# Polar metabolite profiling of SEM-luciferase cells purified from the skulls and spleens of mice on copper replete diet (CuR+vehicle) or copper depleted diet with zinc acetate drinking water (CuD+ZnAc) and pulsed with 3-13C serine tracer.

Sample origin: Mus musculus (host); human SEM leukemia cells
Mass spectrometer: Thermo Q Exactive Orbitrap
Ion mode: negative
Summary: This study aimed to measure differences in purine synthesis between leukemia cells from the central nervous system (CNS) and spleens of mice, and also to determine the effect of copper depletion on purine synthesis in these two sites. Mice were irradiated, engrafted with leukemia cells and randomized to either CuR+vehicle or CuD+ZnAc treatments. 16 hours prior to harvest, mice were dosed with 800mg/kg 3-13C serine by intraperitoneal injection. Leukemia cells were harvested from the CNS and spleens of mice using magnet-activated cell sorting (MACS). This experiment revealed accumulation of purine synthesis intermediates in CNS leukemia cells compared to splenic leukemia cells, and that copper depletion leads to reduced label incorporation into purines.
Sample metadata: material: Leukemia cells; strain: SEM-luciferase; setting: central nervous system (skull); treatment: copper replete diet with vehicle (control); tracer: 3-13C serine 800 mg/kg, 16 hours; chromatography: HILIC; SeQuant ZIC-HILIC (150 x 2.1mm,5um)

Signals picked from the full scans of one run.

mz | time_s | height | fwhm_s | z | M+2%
175.055 | 508 | 4.1e6 | 13 | - | -
73.030 | 508 | 1.8e6 | 30 | - | -
195.052 | 509 | 3.1e6 | 17 | - | -
175.059 | 509 | 2.9e6 | 17 | - | -
253.003 | 509 | 2.2e6 | 14 | - | -
375.004 | 509 | 2.0e6 | 23 | - | -
389.014 | 510 | 2.5e6 | 21 | - | -
570.999 | 510 | 1.5e6 | 38 | - | -
254.992 | 512 | 4.1e6 | 8 | - | -
175.067 | 512 | 3.1e6 | 21 | - | -
131.047 | 512 | 3.0e6 | 13 | - | -
324.095 | 513 | 4.3e6 | 9 | - | -
337.079 | 513 | 2.7e6 | 11 | - | -
344.007 | 513 | 2.6e6 | 11 | - | -
243.063 | 513 | 1.5e6 | 14 | - | -
174.985 | 514 | 2.3e6 | 7 | - | -
139.004 | 516 | 1.3e6 | 11 | - | -
573.033 | 517 | 2.8e6 | 10 | - | -
710.160 | 517 | 2.3e6 | 7 | - | -
333.078 | 517 | 2.0e6 | 29 | - | -
690.175 | 518 | 3.6e6 | 17 | - | -
146.054 | 518 | 3.0e6 | 13 | - | -
323.063 | 518 | 2.7e6 | 31 | - | -
489.086 | 518 | 2.6e6 | 10 | - | -
247.047 | 518 | 1.9e6 | 9 | - | -
665.120 | 518 | 1.7e6 | 9 | - | -
732.141 | 520 | 2.2e6 | 9 | - | -
842.210 | 520 | 1.9e6 | 10 | - | -
326.189 | 520 | 1.7e6 | 9 | - | -
322.079 | 521 | 4.0e6 | 13 | - | -
321.048 | 521 | 2.6e6 | 21 | - | -
334.077 | 521 | 1.6e6 | 31 | - | -
848.190 | 521 | 1.5e6 | 9 | - | -
185.987 | 521 | 1.2e6 | 8 | - | -
164.012 | 522 | 4.4e6 | 10 | - | -
156.524 | 522 | 4.2e6 | 8 | - | -
672.154 | 522 | 3.0e6 | 10 | 1 | -
460.107 | 522 | 2.5e6 | 8 | - | -
329.032 | 522 | 2.0e6 | 13 | - | -
154.015 | 522 | 1.4e6 | 8 | - | -
86.001 | 522 | 9.4e5 | 11 | - | -
287.042 | 522 | 8.5e5 | 5 | - | -
125.007 | 522 | 8.5e5 | 6 | - | -
111.020 | 522 | 7.4e5 | 19 | - | -
309.020 | 523 | 4.4e6 | 13 | - | -
291.084 | 523 | 4.2e6 | 14 | - | -
397.000 | 523 | 4.0e6 | 13 | 1 | -
157.022 | 523 | 3.0e6 | 13 | - | -
305.052 | 523 | 2.9e6 | 17 | - | -
152.060 | 523 | 2.8e6 | 10 | - | -
197.983 | 523 | 2.3e6 | 15 | - | -
98.967 | 523 | 1.7e6 | 34 | - | -
550.119 | 523 | 1.7e6 | 15 | - | -
749.185 | 523 | 1.5e6 | 10 | - | -
307.075 | 524 | 3.4e6 | 15 | - | -
257.092 | 524 | 3.2e6 | 10 | - | -
78.959 | 524 | 2.5e6 | 8 | - | -
496.120 | 524 | 2.5e6 | 10 | - | -
476.167 | 524 | 1.9e6 | 8 | - | -
228.065 | 524 | 1.8e6 | 14 | - | -
409.100 | 524 | 1.7e6 | 25 | - | -
900.261 | 524 | 1.2e6 | 7 | - | -
666.174 | 524 | 1.2e6 | 3 | - | -
259.978 | 524 | 9.4e5 | 45 | - | -
218.036 | 525 | 3.7e6 | 17 | - | -
659.235 | 525 | 2.1e6 | 7 | - | -
128.031 | 525 | 1.6e6 | 8 | - | -
220.033 | 525 | 1.3e6 | 13 | - | -
95.962 | 525 | 9.3e5 | 13 | - | -
226.997 | 525 | 6.7e5 | 22 | - | -
135.986 | 525 | 6.6e5 | 10 | - | -
122.986 | 526 | 2.3e6 | 17 | - | -
229.959 | 526 | 1.9e6 | 22 | - | -
242.080 | 526 | 1.7e6 | 14 | - | -
385.127 | 526 | 1.6e6 | 13 | - | -
514.139 | 526 | 1.5e6 | 15 | - | -
345.065 | 526 | 9.3e5 | 14 | - | -
426.941 | 526 | 7.5e5 | 11 | - | -
756.218 | 526 | 6.9e5 | 6 | - | -
130.088 | 526 | 6.2e5 | 14 | - | -
168.028 | 528 | 3.2e6 | 17 | - | -
278.048 | 528 | 9.0e5 | 7 | - | -
397.116 | 529 | 3.2e6 | 10 | - | -
78.959 | 529 | 2.6e6 | 9 | - | -
535.028 | 529 | 2.6e6 | 18 | - | -
185.970 | 529 | 2.5e6 | 17 | - | -
159.030 | 529 | 2.1e6 | 45 | - | -
152.012 | 529 | 1.9e6 | 17 | - | -
280.037 | 529 | 1.5e6 | 14 | - | -
213.017 | 529 | 1.4e6 | 10 | - | -
161.010 | 529 | 1.3e6 | 11 | - | -
259.985 | 529 | 1.3e6 | 65 | - | -
412.066 | 530 | 1.2e6 | 18 | - | -
273.093 | 530 | 1.0e6 | 21 | - | -
212.003 | 530 | 1.0e6 | 22 | - | -
267.073 | 531 | 1.8e6 | 32 | - | -
343.092 | 531 | 1.4e6 | 10 | - | -
533.188 | 531 | 1.1e6 | 8 | - | -
183.063 | 531 | 1.1e6 | 18 | - | -
166.055 | 531 | 7.4e5 | 31 | - | -
